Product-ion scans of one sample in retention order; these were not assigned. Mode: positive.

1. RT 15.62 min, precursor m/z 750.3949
| m/z | rel. int. |
|---|---|
| 86.0970 | 24 |
| 146.9819 | 6 |
| 184.0736 | 30 |
| 209.0780 | 5 |
| 567.3298 | 100 |

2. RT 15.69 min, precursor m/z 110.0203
| m/z | rel. int. |
|---|---|
| 72.9377 | 4 |
| 77.9994 | 25 |
| 87.0046 | 100 |
| 90.9482 | 5 |
| 96.0097 | 10 |

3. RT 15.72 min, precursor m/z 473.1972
| m/z | rel. int. |
|---|---|
| 136.9310 | 8 |
| 154.9416 | 13 |
| 172.9525 | 9 |
| 184.0734 | 8 |
| 192.9580 | 5 |
| 210.9678 | 23 |
| 228.9787 | 15 |
| 319.1944 | 36 |
| 337.2054 | 19 |
| 399.1611 | 12 |
| 417.1707 | 4 |
| 455.1870 | 66 |
| 473.1980 | 100 |

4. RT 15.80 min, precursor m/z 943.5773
| m/z | rel. int. |
|---|---|
| 81.0706 | 5 |
| 95.0862 | 5 |
| 184.0733 | 16 |
| 325.2742 | 100 |
| 337.2737 | 42 |

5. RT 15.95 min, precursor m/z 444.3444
| m/z | rel. int. |
|---|---|
| 136.0620 | 100 |
| 184.0736 | 12 |
| 266.2841 | 12 |

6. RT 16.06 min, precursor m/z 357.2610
| m/z | rel. int. |
|---|---|
| 51.9431 | 2 |
| 73.0475 | 9 |
| 91.0578 | 11 |
| 93.0546 | 3 |
| 169.8431 | 2 |
| 184.0735 | 11 |
| 263.7338 | 2 |
| 286.8351 | 2 |
| 287.0073 | 6 |
| 326.3141 | 3 |
| 357.2612 | 100 |

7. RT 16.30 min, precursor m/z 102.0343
| m/z | rel. int. |
|---|---|
| 56.9656 | 100 |
| 70.0133 | 18 |
| 79.0184 | 36 |
| 84.0895 | 5 |
| 88.0236 | 9 |

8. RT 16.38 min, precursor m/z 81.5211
| m/z | rel. int. |
|---|---|
| 53.0394 | 10 |
| 56.9656 | 100 |
| 79.0549 | 45 |

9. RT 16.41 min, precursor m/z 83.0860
| m/z | rel. int. |
|---|---|
| 55.0550 | 100 |
| 60.9585 | 5 |
| 83.0863 | 6 |

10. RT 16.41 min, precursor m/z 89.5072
| m/z | rel. int. |
|---|---|
| 55.9352 | 5 |
| 65.9929 | 5 |
| 71.9298 | 10 |
| 72.0814 | 9 |
| 72.9378 | 55 |
| 74.9983 | 15 |
| 77.9992 | 31 |
| 87.0045 | 100 |

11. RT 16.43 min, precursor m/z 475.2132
| m/z | rel. int. |
|---|---|
| 136.9310 | 13 |
| 154.9418 | 23 |
| 172.9523 | 19 |
| 184.0738 | 4 |
| 190.9624 | 2 |
| 192.9572 | 10 |
| 210.9680 | 34 |
| 228.9786 | 22 |
| 246.9898 | 3 |
| 321.2103 | 22 |
| 339.2206 | 26 |
| 357.2320 | 2 |
| 401.1761 | 11 |
| 415.1931 | 2 |
| 419.1865 | 5 |
| 457.2025 | 43 |
| 475.2137 | 100 |

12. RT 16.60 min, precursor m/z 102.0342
| m/z | rel. int. |
|---|---|
| 56.9656 | 100 |
| 70.0133 | 17 |
| 79.0185 | 32 |
| 84.0893 | 6 |
| 88.0237 | 9 |

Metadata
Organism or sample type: Caenorhabditis elegans
Instrument: Q Exactive HF
Study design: Comparative metabolomics of C. elegans mutants lacking lysosome-related organelles (glo-1) or carboxylesterases (cest genes) against wild type, to find which modular ascarosides and glucosides depend on them. Worm body (endo) and spent medium (exo) extracts were analysed.
Run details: genotype: glo-1 null mutant; material: worm body (endo-metabolome); method: MS2 acquisition: top5
Title: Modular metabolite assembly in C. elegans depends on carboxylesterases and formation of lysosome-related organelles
